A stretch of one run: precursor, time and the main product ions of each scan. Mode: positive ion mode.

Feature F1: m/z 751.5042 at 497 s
#Mass|Abundance
117.0954|5
157.1081|4
157.1251|4
175.1372|8
493.2993|4
609.3784|5
711.9581|13
725.4765|3
748.4857|3
751.5040|100

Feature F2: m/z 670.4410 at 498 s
#Mass|Abundance
117.0953|6
175.1369|4
389.2491|3
447.2629|2
505.2995|2
563.3404|2
621.3857|2
641.4337|2
641.9410|3
670.4401|100

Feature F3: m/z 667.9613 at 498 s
#Mass|Abundance
117.0954|100
175.1366|48
233.1795|38
621.3838|37
641.4362|53
641.9393|36
664.4503|45
664.7639|90
665.0972|80
665.4332|82

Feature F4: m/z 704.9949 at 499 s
#Mass|Abundance
99.0841|37
117.0951|100
131.0752|43
133.0908|43
175.1369|72
389.2530|50
405.2510|41
579.3790|46
670.4384|46
703.4443|94

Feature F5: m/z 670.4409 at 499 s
#Mass|Abundance
117.0945|4
157.1275|2
175.1369|4
389.2173|2
389.2517|2
447.2579|3
505.2995|2
641.4387|4
641.9346|4
670.4403|100

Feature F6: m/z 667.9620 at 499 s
#Mass|Abundance
117.0591|28
117.0947|55
175.1354|34
641.4382|26
641.9384|25
664.4539|21
664.7673|94
665.0999|100
665.4338|59
665.7650|24

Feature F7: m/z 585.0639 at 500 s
#Mass|Abundance
117.0953|70
157.1083|43
175.1374|73
313.2053|59
331.2093|41
389.2539|100
447.2913|83
505.3377|50
553.3213|54
583.3988|45

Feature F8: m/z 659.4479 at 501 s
#Mass|Abundance
99.0857|42
115.0805|44
117.0583|59
117.0955|100
175.1381|63
389.2180|62
447.2575|40
505.3146|34
563.3436|41
656.9348|37

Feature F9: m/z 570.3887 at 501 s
#Mass|Abundance
117.0950|100
175.1376|75
233.1760|50
313.2018|46
389.2499|79
393.2112|54
447.2908|90
505.3358|79
567.3550|55
568.3639|69

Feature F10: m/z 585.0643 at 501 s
#Mass|Abundance
89.0639|49
117.0952|85
313.2008|66
331.2119|47
389.2526|61
447.2982|100
505.3394|47
582.0387|52
582.3822|57
583.3901|100

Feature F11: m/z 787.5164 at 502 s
#Mass|Abundance
99.0843|3
117.0959|7
157.1074|3
175.1372|6
186.1288|3
233.1793|2
389.2531|4
447.2968|3
681.4034|3
787.5139|100

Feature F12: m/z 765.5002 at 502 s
#Mass|Abundance
117.0955|7
157.1088|3
175.1368|5
389.2538|3
447.2931|3
579.3378|2
637.3758|3
695.4199|3
753.4678|3
765.5002|100

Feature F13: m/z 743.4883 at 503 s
#Mass|Abundance
117.0958|7
175.1354|4
186.1275|3
233.1786|4
389.2532|4
419.2301|3
447.2939|3
593.3589|3
709.4329|3
743.4877|100

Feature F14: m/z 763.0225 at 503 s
#Mass|Abundance
103.0438|37
117.0952|100
157.1273|52
175.1369|80
186.1276|39
233.1775|57
389.2523|41
637.3805|36
753.4604|41
759.5067|58

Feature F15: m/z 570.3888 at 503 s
#Mass|Abundance
115.0784|42
117.0948|70
175.1371|82
313.2018|48
389.2408|50
393.2112|51
447.2937|55
505.3320|58
567.3456|100
568.3632|48

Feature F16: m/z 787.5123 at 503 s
#Mass|Abundance
117.0954|8
157.1263|3
175.1366|7
186.1280|4
233.1779|4
389.2549|4
505.3368|4
681.4040|4
739.4537|4
787.5145|100

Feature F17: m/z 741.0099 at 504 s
#Mass|Abundance
103.0428|40
117.0952|100
157.1080|41
175.1367|72
233.1778|40
389.2522|38
419.2296|39
447.2930|43
651.3931|40
709.4352|47

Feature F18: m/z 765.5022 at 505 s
#Mass|Abundance
99.0838|3
117.0959|7
157.1282|4
175.1375|5
186.1278|3
389.2529|4
447.2948|3
637.3831|3
695.4221|3
765.5001|100

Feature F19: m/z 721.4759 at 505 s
#Mass|Abundance
103.0431|2
117.0948|5
157.1075|2
175.1362|5
186.1278|2
375.2039|3
433.2440|2
447.2980|2
491.2851|2
721.4744|100

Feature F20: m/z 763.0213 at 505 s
#Mass|Abundance
99.0843|20
115.0809|17
117.0958|56
157.1252|22
175.1368|54
505.3378|19
695.4136|22
759.0182|25
759.5176|100
760.0164|49

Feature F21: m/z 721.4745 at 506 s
#Mass|Abundance
117.0955|5
157.1253|3
175.1368|5
186.1270|2
233.1785|2
389.2548|3
447.2987|2
491.2845|2
665.4163|2
721.4749|100

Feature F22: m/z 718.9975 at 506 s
#Mass|Abundance
99.0851|44
117.0949|100
157.1083|47
175.1363|86
233.1779|62
375.2000|44
447.2955|54
491.2876|62
607.3675|49
665.4105|61

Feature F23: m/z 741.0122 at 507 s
#Mass|Abundance
117.0952|100
157.1247|34
175.1371|62
233.1794|47
389.2511|44
419.2267|36
535.3145|37
709.4329|39
737.5001|78
738.0054|57

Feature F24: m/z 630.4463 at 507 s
#Mass|Abundance
117.0964|92
157.1257|52
175.1370|61
233.1792|63
313.1988|35
331.2131|53
389.2532|99
447.2962|100
505.3336|64
563.3765|49

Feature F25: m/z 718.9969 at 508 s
#Mass|Abundance
103.0442|36
117.0956|79
157.1083|48
157.1277|41
175.1367|100
389.2534|57
491.2816|47
505.3383|36
665.4095|48
715.4839|49

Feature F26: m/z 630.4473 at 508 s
#Mass|Abundance
117.0949|83
175.1371|42
233.1785|35
313.2050|28
331.2128|38
389.2550|93
447.2975|100
505.3376|60
563.3791|50
621.4208|38

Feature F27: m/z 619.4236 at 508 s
#Mass|Abundance
87.0494|39
99.0850|37
117.0955|100
133.0905|79
157.1271|37
175.1369|93
313.2030|44
389.2504|67
447.2963|57
505.3333|50

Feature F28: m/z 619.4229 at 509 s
#Mass|Abundance
99.0847|50
115.0799|33
117.0953|100
175.1375|89
389.2522|74
447.2950|71
505.3382|52
539.3024|34
563.3792|46
597.3478|39

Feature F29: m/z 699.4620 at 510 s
#Mass|Abundance
117.0947|5
175.1383|4
186.1279|2
389.2513|3
447.2676|3
505.3036|3
621.3831|2
697.0833|3
697.4254|2
699.4612|100

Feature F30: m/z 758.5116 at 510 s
#Mass|Abundance
117.0949|9
175.1374|6
186.1279|4
389.2534|4
447.2973|5
449.2771|3
565.3604|4
623.3974|4
681.4417|4
758.5103|100

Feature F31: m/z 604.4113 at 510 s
#Mass|Abundance
117.0945|99
133.0907|45
175.1370|56
313.1998|47
389.2542|100
437.2375|77
447.2963|84
495.2791|54
505.3367|78
563.3769|47

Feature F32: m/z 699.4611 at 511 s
#Mass|Abundance
117.0587|2
117.0954|6
175.1367|4
233.1774|2
389.2562|3
447.2607|3
447.2921|3
670.4615|3
670.9625|3
699.4612|100

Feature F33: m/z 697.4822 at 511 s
#Mass|Abundance
99.0853|57
117.0962|100
157.1072|59
175.1366|92
233.1782|74
389.2185|57
389.2498|60
447.2589|65
447.2941|52
679.4201|59

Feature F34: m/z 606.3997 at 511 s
#Mass|Abundance
117.0956|9
175.1369|7
313.2039|7
389.2521|8
433.2654|5
447.2933|9
491.3081|5
505.3395|5
604.6943|5
606.3996|100

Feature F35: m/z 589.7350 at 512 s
#Mass|Abundance
117.0962|76
133.0898|49
175.1365|76
371.2419|53
389.2524|100
393.2135|49
447.2961|86
505.3381|49
509.2969|51
567.3383|51

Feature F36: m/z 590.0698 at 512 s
#Mass|Abundance
115.0796|49
117.0951|89
144.0828|44
313.2016|49
331.2132|45
389.2527|100
393.2128|50
447.2985|74
505.3387|54
567.3325|61

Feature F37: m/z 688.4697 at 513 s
#Mass|Abundance
99.0862|44
117.0594|44
117.0954|80
175.1373|67
355.2642|53
447.2597|44
684.7804|98
685.1124|98
685.4493|100
685.9683|48

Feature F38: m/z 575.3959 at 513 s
#Mass|Abundance
87.0485|44
117.0957|84
133.0906|41
175.1361|39
331.2116|55
389.2501|92
447.2946|100
505.3361|70
563.3771|55
572.0360|45

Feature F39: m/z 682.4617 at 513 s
#Mass|Abundance
87.0477|66
89.0636|70
99.0853|64
115.0811|83
117.0953|100
133.0899|91
175.1368|99
177.1179|66
233.1790|62
679.4503|69

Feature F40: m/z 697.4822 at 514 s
#Mass|Abundance
117.0951|100
175.1384|96
389.2192|56
389.2536|73
447.2625|60
505.3044|51
505.3315|51
670.4577|53
670.9570|52
693.9764|66

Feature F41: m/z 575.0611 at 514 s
#Mass|Abundance
117.0944|64
133.0911|39
313.2025|56
331.2148|46
349.1888|41
371.2405|44
389.2531|92
407.2284|44
447.2911|100
505.3318|54

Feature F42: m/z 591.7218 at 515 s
#Mass|Abundance
117.0952|12
175.1385|7
331.2131|7
389.2532|9
440.2686|6
447.2959|10
505.3381|7
563.3796|6
567.3337|7
591.7214|100

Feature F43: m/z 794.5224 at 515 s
#Mass|Abundance
103.0437|3
117.0954|6
175.1367|6
186.1281|4
233.1782|3
389.2535|4
447.2950|5
695.4222|3
753.4625|3
794.5220|100

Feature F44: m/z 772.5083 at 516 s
#Mass|Abundance
117.0956|5
157.1263|3
175.1364|4
186.1286|2
233.1780|2
389.2555|3
447.2947|3
593.3502|3
709.4360|4
772.5079|100

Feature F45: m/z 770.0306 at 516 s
#Mass|Abundance
117.0958|90
157.1068|38
175.1374|100
186.1274|36
233.1792|50
389.2547|43
447.2939|46
651.3896|34
709.4368|47
767.4799|43

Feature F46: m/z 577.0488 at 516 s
#Mass|Abundance
87.0487|6
117.0945|7
175.1372|8
331.2106|7
349.1857|6
389.2545|15
447.2876|8
505.3283|9
563.3782|7
577.0478|100

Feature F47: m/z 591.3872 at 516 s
#Mass|Abundance
117.0948|13
175.1387|13
389.2523|10
393.2113|8
447.2923|10
505.3327|7
509.2936|6
567.3361|6
589.0386|6
591.3885|100

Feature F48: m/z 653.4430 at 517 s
#Mass|Abundance
89.0654|57
99.0857|42
117.0963|100
133.0905|44
175.1371|73
233.1781|62
389.2491|49
447.2979|45
650.0914|48
650.4191|71

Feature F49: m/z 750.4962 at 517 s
#Mass|Abundance
117.0952|6
175.1374|4
186.1281|3
389.2533|4
665.4080|3
747.4850|8
747.8174|11
748.1540|9
748.4888|4
750.4944|100

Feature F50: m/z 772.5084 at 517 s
#Mass|Abundance
117.0951|5
157.1082|3
175.1366|5
389.2527|3
447.2943|3
477.2674|3
505.3381|3
651.3936|3
767.4761|3
772.5089|100

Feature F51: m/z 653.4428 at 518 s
#Mass|Abundance
87.0490|36
117.0948|100
133.0894|59
157.1263|58
175.1368|68
233.1785|44
389.2542|51
447.2917|44
505.3346|49
595.7330|42

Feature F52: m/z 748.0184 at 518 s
#Mass|Abundance
103.0436|37
117.0945|100
157.1066|42
157.1251|43
175.1368|68
186.1281|46
233.1763|56
389.2520|41
447.2932|39
549.3257|40

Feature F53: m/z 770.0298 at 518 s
#Mass|Abundance
117.0949|91
157.1073|44
157.1256|44
175.1359|60
233.1774|54
447.2940|42
593.3472|38
766.5201|100
767.0260|56
767.4799|50

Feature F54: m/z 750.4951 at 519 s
#Mass|Abundance
117.0946|6
157.1075|3
175.1376|4
389.2534|3
447.2949|4
747.4853|9
747.8198|9
748.1547|6
748.4854|3
750.4954|100

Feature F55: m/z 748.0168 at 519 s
#Mass|Abundance
117.0952|100
157.1083|44
157.1259|43
175.1357|47
186.1275|42
233.1791|54
375.2022|39
447.2917|48
505.3342|38
744.5023|41

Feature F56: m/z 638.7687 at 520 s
#Mass|Abundance
115.0797|40
117.0949|100
133.0900|71
175.1363|66
177.1157|35
389.2529|79
447.2952|67
505.3311|61
563.3730|54
597.3457|47

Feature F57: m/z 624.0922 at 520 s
#Mass|Abundance
117.0957|84
133.0904|57
175.1358|68
389.2509|43
447.2910|66
505.3257|40
563.3755|50
621.0600|47
621.4148|53
622.0294|100

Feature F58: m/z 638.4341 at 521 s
#Mass|Abundance
117.0953|100
133.0897|45
175.1375|63
233.1761|33
313.2008|36
389.2516|41
447.2921|67
481.2631|34
505.3344|50
563.3763|33

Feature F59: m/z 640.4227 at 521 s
#Mass|Abundance
115.0808|6
117.0949|12
133.0894|5
175.1362|9
313.2006|6
389.2523|12
447.2939|13
505.3309|9
563.3736|7
640.4208|100

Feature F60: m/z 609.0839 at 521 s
#Mass|Abundance
89.0626|45
117.0947|81
133.0895|49
175.1363|68
389.2525|63
447.2916|61
505.3409|62
606.0620|100
606.3961|82
606.7333|55

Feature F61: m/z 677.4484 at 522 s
#Mass|Abundance
117.0952|14
175.1367|11
447.2957|10
505.3365|8
641.4339|27
641.9387|20
642.4370|12
654.7523|9
674.4370|14
677.4466|100

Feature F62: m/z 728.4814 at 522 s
#Mass|Abundance
117.0951|6
175.1371|4
306.2811|4
389.2514|3
447.2603|3
447.2966|3
505.3026|4
563.3476|3
621.3810|3
728.4821|100

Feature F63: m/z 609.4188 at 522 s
#Mass|Abundance
117.0953|100
133.0889|59
175.1365|78
331.2127|46
371.2399|41
389.2543|72
447.2952|84
505.3326|50
563.3714|45
606.0660|46

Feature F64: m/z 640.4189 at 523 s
#Mass|Abundance
117.0941|11
175.1367|6
389.2507|11
447.2944|11
505.3358|11
563.3745|8
621.4180|7
638.3801|11
638.7188|6
640.4204|100

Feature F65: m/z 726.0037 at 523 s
#Mass|Abundance
117.0584|44
117.0954|100
175.1361|94
233.1774|48
389.2179|44
389.2523|47
447.2585|45
447.2940|44
621.3830|45
699.4788|52

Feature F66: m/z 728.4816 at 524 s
#Mass|Abundance
99.0850|3
117.0579|3
117.0948|6
175.1370|4
389.2523|4
447.2597|4
447.2935|3
505.3010|3
679.4276|3
728.4823|100

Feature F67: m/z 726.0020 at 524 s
#Mass|Abundance
117.0595|54
117.0954|100
157.1261|42
175.1360|82
389.2555|43
447.2922|49
505.3041|50
563.3492|40
621.3864|42
722.4935|50

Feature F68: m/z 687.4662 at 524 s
#Mass|Abundance
89.0630|31
117.0953|68
133.0908|71
157.1265|45
175.1364|47
177.1162|39
355.2664|100
447.2884|32
684.4412|65
684.7814|30

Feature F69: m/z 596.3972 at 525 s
#Mass|Abundance
117.0957|8
175.1356|6
313.2008|6
331.2109|4
389.2523|11
447.2899|10
505.3343|7
563.3730|7
593.7071|5
596.3932|100

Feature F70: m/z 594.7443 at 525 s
#Mass|Abundance
117.0954|100
133.0902|47
175.1369|52
313.1973|55
349.1859|49
389.2527|97
447.2920|88
505.3330|55
563.3790|59
591.7208|52

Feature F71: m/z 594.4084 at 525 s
#Mass|Abundance
117.0959|94
133.0906|45
175.1386|60
313.2021|46
331.2048|47
389.2552|100
447.2908|98
505.3340|74
563.3773|74
581.3552|57

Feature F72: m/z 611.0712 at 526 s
#Mass|Abundance
117.0962|9
175.1374|7
313.1997|4
331.2092|4
389.2545|10
393.2114|7
447.2965|10
505.3342|8
563.3749|5
611.0696|100

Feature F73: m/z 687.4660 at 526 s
#Mass|Abundance
89.0645|35
99.0849|33
115.0801|46
117.0945|100
133.0912|61
175.1362|51
177.1147|36
355.2683|73
447.2935|51
684.4361|40

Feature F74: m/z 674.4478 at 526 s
#Mass|Abundance
89.0648|5
117.0954|8
133.0906|6
175.1366|6
447.2837|5
670.4634|7
670.9602|92
671.4600|61
671.9626|17
674.4430|100

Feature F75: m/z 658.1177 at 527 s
#Mass|Abundance
89.0650|45
115.0793|51
117.0950|100
133.0894|57
175.1381|43
389.2568|52
505.3339|50
654.7618|52
655.0969|94
655.4283|49

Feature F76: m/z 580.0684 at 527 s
#Mass|Abundance
117.0956|71
133.0891|38
175.1376|43
313.2013|51
331.2115|44
371.2437|36
389.2542|100
447.2946|84
505.3360|59
563.3766|49

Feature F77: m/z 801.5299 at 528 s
#Mass|Abundance
99.0844|3
117.0952|7
175.1368|4
186.1284|3
389.2533|3
447.2958|3
535.3116|3
651.3962|3
709.4399|4
801.5301|100

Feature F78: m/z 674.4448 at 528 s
#Mass|Abundance
117.0950|8
133.0899|7
447.2923|7
670.4590|7
670.9606|68
671.4615|35
671.9623|15
672.4111|7
672.4550|6
674.4431|100

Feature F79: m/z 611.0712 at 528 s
#Mass|Abundance
87.0495|6
117.0946|11
157.1270|6
175.1372|7
389.2502|14
447.2933|13
505.3277|6
509.2988|5
563.3759|6
611.0704|100

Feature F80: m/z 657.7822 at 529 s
#Mass|Abundance
117.0954|100
133.0906|77
175.1373|55
177.1163|36
389.2537|43
447.2902|40
505.3337|39
654.7620|50
655.0971|62
655.4340|51

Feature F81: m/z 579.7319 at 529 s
#Mass|Abundance
117.0953|73
233.1783|33
313.2032|35
331.2141|43
389.2558|100
447.2938|77
454.2885|33
505.3350|60
537.3256|34
563.3812|45

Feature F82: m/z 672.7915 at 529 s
#Mass|Abundance
99.0848|4
117.0952|9
133.0895|5
175.1373|7
447.2929|6
669.4502|13
669.7697|5
669.9528|12
670.4569|100
670.9604|74

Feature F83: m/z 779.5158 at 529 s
#Mass|Abundance
117.0951|4
157.1078|3
175.1360|3
186.1289|3
389.2549|4
447.2929|4
549.3256|3
607.3691|3
723.4476|3
779.5167|100

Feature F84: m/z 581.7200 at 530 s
#Mass|Abundance
87.0480|5
117.0951|10
175.1384|5
299.1419|22
313.2006|5
363.1986|5
389.2552|12
447.2943|14
505.3353|7
581.7185|100

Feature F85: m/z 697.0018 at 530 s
#Mass|Abundance
117.0952|100
157.1252|44
175.1372|89
233.1764|49
389.2522|71
447.2953|88
505.3331|73
563.3796|66
621.4166|46
679.4627|38

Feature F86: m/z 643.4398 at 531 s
#Mass|Abundance
99.0853|47
117.0953|100
133.0896|67
175.1367|46
389.2537|51
447.2958|63
505.3360|48
640.0842|48
640.4157|65
641.4274|54

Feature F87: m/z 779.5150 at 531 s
#Mass|Abundance
103.0431|3
117.0950|6
157.1271|3
175.1362|7
389.2520|4
433.2418|3
505.3368|3
665.4084|3
723.4535|3
779.5153|100

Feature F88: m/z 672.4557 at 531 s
#Mass|Abundance
99.0846|11
117.0949|20
175.1366|16
447.2914|13
505.3352|15
563.3779|16
669.1044|19
669.4422|35
669.9506|17
670.4568|100

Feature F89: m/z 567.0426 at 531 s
#Mass|Abundance
117.0956|8
175.1351|5
233.1792|4
331.2136|6
389.2557|10
447.2943|8
461.2947|5
505.3298|6
563.3730|4
567.0413|100

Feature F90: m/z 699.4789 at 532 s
#Mass|Abundance
117.0951|6
175.1368|4
186.1286|2
389.2539|5
447.2948|7
505.3368|6
563.3782|5
621.4195|4
679.4592|3
699.4786|100

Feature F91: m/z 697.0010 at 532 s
#Mass|Abundance
117.0949|92
175.1365|79
233.1778|48
331.2138|37
389.2529|100
447.2946|94
505.3360|82
563.3781|63
621.4191|50
679.4597|44

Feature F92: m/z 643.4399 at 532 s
#Mass|Abundance
117.0953|100
133.0897|68
175.1375|73
389.2519|68
447.2935|80
505.3362|71
563.3770|57
607.3955|45
611.3629|46
621.4206|60

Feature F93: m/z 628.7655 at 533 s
#Mass|Abundance
99.0850|45
117.0951|100
133.0902|62
175.1371|50
389.2533|57
447.2964|52
505.3333|50
563.3794|51
625.4061|65
625.7428|69

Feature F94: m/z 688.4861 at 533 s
#Mass|Abundance
115.0804|35
117.0951|100
157.1270|48
175.1367|74
331.2130|40
389.2539|76
447.2951|74
505.3358|82
563.3751|49
621.4207|63

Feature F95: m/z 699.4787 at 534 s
#Mass|Abundance
117.0950|6
175.1368|4
331.2112|3
389.2531|6
447.2952|6
505.3365|5
563.3759|4
621.4210|4
679.4594|3
699.4792|100

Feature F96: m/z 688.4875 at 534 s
#Mass|Abundance
115.0796|37
117.0952|100
157.1270|36
175.1367|78
331.2135|34
389.2527|62
447.2937|82
505.3356|74
563.3776|47
621.4229|42

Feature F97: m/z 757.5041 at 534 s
#Mass|Abundance
117.0955|7
175.1369|4
186.1281|3
389.2515|4
447.2648|4
447.2927|4
505.3119|3
679.4274|3
737.4730|3
757.5031|100

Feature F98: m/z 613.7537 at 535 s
#Mass|Abundance
117.0953|46
133.0899|30
175.1382|30
389.2517|37
447.2921|37
505.3306|36
610.7339|57
611.0714|41
611.3945|100
611.8954|59

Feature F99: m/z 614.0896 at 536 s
#Mass|Abundance
99.0851|43
117.0953|83
133.0894|45
175.1356|43
389.2529|91
447.2919|100
505.3367|62
563.3765|51
611.3943|88
611.8899|57

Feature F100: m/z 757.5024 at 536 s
#Mass|Abundance
117.0948|8
175.1368|5
389.2575|4
447.2940|4
505.3060|4
505.3342|4
621.3889|3
679.4338|3
737.4683|4
757.5023|100

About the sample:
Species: Mus musculus
MS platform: impact
Preparation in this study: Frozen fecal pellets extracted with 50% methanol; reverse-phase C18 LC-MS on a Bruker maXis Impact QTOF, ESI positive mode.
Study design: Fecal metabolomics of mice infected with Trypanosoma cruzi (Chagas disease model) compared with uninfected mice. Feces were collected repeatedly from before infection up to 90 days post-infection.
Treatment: Trypanosoma cruzi infection (CL+Luc)
Health: Chagas disease (infected)
Method: LC-MS C18 positive ESI, maXis Impact
Extract: 50% methanol
Material: feces
Time: day 28 post-infection
Latitude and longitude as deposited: 32.84 N, 117.26 W
Infection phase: post
Repository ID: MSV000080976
